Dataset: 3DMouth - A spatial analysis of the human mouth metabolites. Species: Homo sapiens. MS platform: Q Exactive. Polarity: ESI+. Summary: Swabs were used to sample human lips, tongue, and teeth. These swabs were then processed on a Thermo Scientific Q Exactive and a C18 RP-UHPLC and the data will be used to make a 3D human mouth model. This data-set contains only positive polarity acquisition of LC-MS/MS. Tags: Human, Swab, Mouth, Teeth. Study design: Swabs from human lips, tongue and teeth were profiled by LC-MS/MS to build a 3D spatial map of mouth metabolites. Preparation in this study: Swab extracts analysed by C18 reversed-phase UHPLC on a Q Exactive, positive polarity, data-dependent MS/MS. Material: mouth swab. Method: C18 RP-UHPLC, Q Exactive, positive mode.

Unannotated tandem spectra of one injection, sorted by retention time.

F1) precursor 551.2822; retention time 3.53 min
peak_list <- data.frame(moz = c(550.2807, 551.2826),
  abundance = c(1, 100))

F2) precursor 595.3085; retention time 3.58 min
peak_list <- data.frame(moz = c(594.3076, 595.3088),
  abundance = c(2, 100))

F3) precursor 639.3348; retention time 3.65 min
peak_list <- data.frame(moz = c(638.3327, 639.3347),
  abundance = c(3, 100))

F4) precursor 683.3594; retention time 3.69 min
peak_list <- data.frame(moz = c(279.1383, 683.3608),
  abundance = c(1, 100))

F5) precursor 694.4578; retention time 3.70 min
peak_list <- data.frame(moz = c(89.0602, 103.0757, 104.0789, 147.1015, 148.1048),
  abundance = c(4, 100, 5, 44, 3))

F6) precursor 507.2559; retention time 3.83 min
peak_list <- data.frame(moz = c(507.1845, 507.2560),
  abundance = c(4, 100))

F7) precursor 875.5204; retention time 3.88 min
peak_list <- data.frame(moz = c(103.0768, 275.1491, 319.1714, 320.1789, 363.1979, 364.2051, 407.2246, 408.2321, 447.2684, 449.2339, 451.2503, 452.2643, 495.2768, 539.3064, 540.3130, 583.3406, 584.3406, 875.5171),
  abundance = c(1, 2, 5, 1, 6, 1, 9, 1, 1, 1, 9, 1, 6, 4, 1, 1, 1, 100))

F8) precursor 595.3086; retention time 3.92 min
peak_list <- data.frame(moz = c(539.3021, 595.3085),
  abundance = c(1, 100))

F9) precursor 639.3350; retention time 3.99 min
peak_list <- data.frame(moz = c(639.2327, 639.3347),
  abundance = c(4, 100))

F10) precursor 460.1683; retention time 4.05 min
peak_list <- data.frame(moz = c(83.0496, 85.0652, 111.0442, 145.0219, 155.0700, 158.0478, 167.0350, 167.0531, 178.9998, 180.0427, 189.0480, 222.0531, 236.0801, 244.0663, 245.0672, 249.0413, 271.0259, 289.0363),
  abundance = c(4, 7, 7, 9, 25, 5, 7, 5, 8, 19, 12, 4, 5, 100, 15, 9, 5, 13))

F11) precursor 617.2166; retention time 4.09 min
peak_list <- data.frame(moz = c(103.0757, 145.0164, 163.0276, 181.0382, 251.0798, 252.0832, 255.0535, 273.0641, 274.0675, 291.0746, 317.0904, 339.1111, 361.1164, 362.1199, 401.1112, 489.1637, 490.1674, 617.2111),
  abundance = c(9, 3, 18, 4, 89, 9, 6, 56, 7, 16, 6, 6, 31, 5, 3, 47, 13, 100))

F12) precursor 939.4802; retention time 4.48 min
peak_list <- data.frame(moz = c(155.0721, 173.0824, 939.4756),
  abundance = c(2, 1, 100))

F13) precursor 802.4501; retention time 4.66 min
peak_list <- data.frame(moz = c(89.0602, 89.1086, 103.0768, 111.0443, 133.0858, 137.0614, 155.0701, 156.0741, 173.0808, 199.0991, 217.1073, 219.0761, 261.1330, 389.1798, 433.2072, 477.2335, 785.4308, 802.4542),
  abundance = c(24, 6, 7, 20, 15, 8, 100, 9, 42, 7, 31, 10, 20, 11, 13, 11, 6, 6))

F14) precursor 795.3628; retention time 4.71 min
peak_list <- data.frame(moz = c(83.0496, 111.0443, 129.0546, 155.0701, 156.0735, 173.0807, 174.0840, 199.0963, 217.1068, 218.1102, 259.1073, 261.1329, 345.1542, 389.1800, 433.2064, 434.2100, 605.2799, 649.3055),
  abundance = c(5, 20, 6, 100, 8, 61, 5, 4, 46, 5, 4, 5, 4, 17, 23, 6, 4, 6))

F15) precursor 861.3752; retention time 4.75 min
peak_list <- data.frame(moz = c(83.0505, 111.0443, 149.0709, 155.0702, 156.0759, 173.0808, 175.0867, 193.0970, 213.1053, 217.1070, 219.0763, 259.1077, 261.1331, 323.1131, 365.1711, 429.1776, 433.2061, 861.3709),
  abundance = c(7, 21, 34, 96, 7, 34, 8, 29, 12, 39, 40, 36, 8, 8, 26, 8, 15, 100))

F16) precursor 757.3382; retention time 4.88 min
peak_list <- data.frame(moz = c(89.0611, 110.0716, 111.0442, 111.0918, 155.0701, 156.0757, 173.0808, 217.1068, 219.0762, 220.0798, 261.1329, 281.1134, 325.1397, 389.1801, 433.2063, 435.1745, 477.2325, 649.3072),
  abundance = c(7, 6, 17, 8, 100, 10, 33, 35, 44, 6, 18, 7, 6, 8, 14, 6, 8, 5))

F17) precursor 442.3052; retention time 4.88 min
peak_list <- data.frame(moz = c(85.0660, 87.0456, 89.0611, 103.0757, 117.0923, 129.0923, 133.0869, 147.1015, 151.0979, 155.0721, 173.0832, 217.1095, 442.3102),
  abundance = c(4, 8, 17, 100, 4, 4, 4, 26, 3, 11, 4, 3, 11))

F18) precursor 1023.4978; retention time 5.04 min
peak_list <- data.frame(moz = c(155.0723, 1023.4968),
  abundance = c(2, 100))

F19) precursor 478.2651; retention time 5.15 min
peak_list <- data.frame(moz = c(83.0505, 89.0610, 100.0533, 101.0607, 103.0762, 111.0443, 113.0611, 127.0764, 129.0564, 155.0701, 156.0734, 173.0807, 208.1019, 217.1104, 261.1367, 316.1572, 389.1808, 433.2067),
  abundance = c(9, 10, 9, 3, 4, 25, 6, 4, 9, 100, 13, 29, 12, 23, 7, 6, 11, 42))

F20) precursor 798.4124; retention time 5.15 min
peak_list <- data.frame(moz = c(83.0497, 89.0611, 111.0443, 137.0596, 151.0978, 155.0702, 156.0759, 173.0808, 199.0997, 217.1069, 261.1331, 389.1815, 433.2063, 477.2341, 605.2816, 649.3044, 693.3318, 694.3350),
  abundance = c(5, 4, 15, 4, 4, 100, 8, 34, 4, 33, 13, 6, 16, 5, 5, 9, 15, 7))

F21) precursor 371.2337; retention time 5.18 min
peak_list <- data.frame(moz = c(89.0611, 111.0446, 123.0805, 124.0841, 133.0873, 135.0822, 155.0702, 173.0811, 175.0865, 191.1458, 192.0766, 193.0969, 194.1005, 297.1288, 314.1546, 315.1703, 316.1743, 371.2320),
  abundance = c(9, 9, 100, 14, 5, 7, 19, 20, 25, 9, 23, 72, 10, 4, 6, 58, 15, 33))

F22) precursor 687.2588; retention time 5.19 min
peak_list <- data.frame(moz = c(89.0606, 103.0769, 111.0454, 129.0562, 133.0874, 149.0728, 155.0701, 173.0807, 208.1055, 217.1073, 219.0789, 251.0836, 273.0692, 288.1362, 361.1224, 605.2892, 615.2250, 687.2607),
  abundance = c(1, 3, 3, 1, 1, 1, 8, 3, 1, 3, 1, 2, 3, 1, 1, 1, 1, 100))

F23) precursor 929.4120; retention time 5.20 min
peak_list <- data.frame(moz = c(83.0496, 111.0443, 127.0754, 129.0546, 155.0701, 156.0735, 173.0808, 217.1068, 218.1101, 219.0761, 220.0793, 261.1329, 281.1127, 325.1391, 389.1801, 433.2064, 435.1742, 649.3058),
  abundance = c(6, 17, 4, 5, 100, 8, 30, 37, 4, 41, 5, 8, 6, 4, 6, 16, 5, 6))

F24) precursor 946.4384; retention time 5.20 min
peak_list <- data.frame(moz = c(83.0497, 111.0443, 155.0702, 156.0735, 173.0808, 217.1069, 219.0762, 220.0795, 261.1330, 281.1130, 325.1390, 389.1801, 433.2065, 434.2098, 435.1748, 649.3058, 929.4124, 930.4138),
  abundance = c(5, 16, 100, 9, 32, 44, 46, 5, 10, 8, 5, 7, 22, 5, 6, 11, 8, 6))

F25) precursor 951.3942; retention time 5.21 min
peak_list <- data.frame(moz = c(155.0723, 907.4053, 908.4233, 951.3935),
  abundance = c(2, 2, 1, 100))

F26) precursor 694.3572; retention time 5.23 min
peak_list <- data.frame(moz = c(83.0497, 89.0602, 111.0457, 127.0770, 129.0548, 155.0703, 156.0737, 173.0809, 199.0999, 217.1070, 218.1103, 261.1332, 389.1804, 433.2065, 605.2810, 649.3058, 650.3082, 694.3560),
  abundance = c(6, 5, 16, 4, 6, 100, 11, 28, 4, 33, 4, 6, 5, 6, 5, 29, 6, 7))

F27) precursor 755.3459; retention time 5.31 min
peak_list <- data.frame(moz = c(83.0504, 89.0611, 103.0771, 111.0457, 124.0885, 127.0769, 129.0557, 133.0868, 155.0701, 156.0755, 173.0808, 217.1069, 261.1370, 389.1879, 433.2068, 633.3248, 649.3186, 755.3452),
  abundance = c(1, 2, 2, 3, 3, 2, 1, 1, 19, 2, 7, 7, 2, 1, 4, 1, 2, 100))

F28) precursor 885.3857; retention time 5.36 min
peak_list <- data.frame(moz = c(83.0497, 111.0443, 129.0547, 155.0702, 156.0735, 173.0808, 217.1069, 219.0762, 220.0795, 261.1330, 263.1024, 281.1127, 325.1389, 389.1804, 433.2064, 435.1740, 605.2798, 885.3857),
  abundance = c(6, 16, 5, 100, 9, 35, 35, 42, 5, 9, 5, 6, 7, 13, 11, 6, 6, 5))

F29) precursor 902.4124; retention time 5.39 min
peak_list <- data.frame(moz = c(83.0496, 111.0443, 129.0546, 155.0701, 156.0736, 173.0808, 217.1068, 219.0762, 220.0792, 261.1328, 263.1020, 281.1128, 325.1388, 389.1804, 433.2062, 435.1741, 605.2790, 885.3849),
  abundance = c(5, 16, 5, 100, 10, 37, 40, 47, 6, 11, 5, 7, 7, 15, 15, 7, 8, 9))

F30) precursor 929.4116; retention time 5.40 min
peak_list <- data.frame(moz = c(83.0496, 107.0706, 111.0443, 155.0702, 156.0735, 173.0808, 217.1069, 218.1103, 219.0762, 220.0794, 261.1329, 281.1127, 325.1390, 389.1802, 433.2065, 434.2097, 435.1743, 649.3057),
  abundance = c(6, 5, 19, 100, 9, 31, 42, 5, 47, 5, 10, 8, 8, 7, 22, 5, 6, 9))
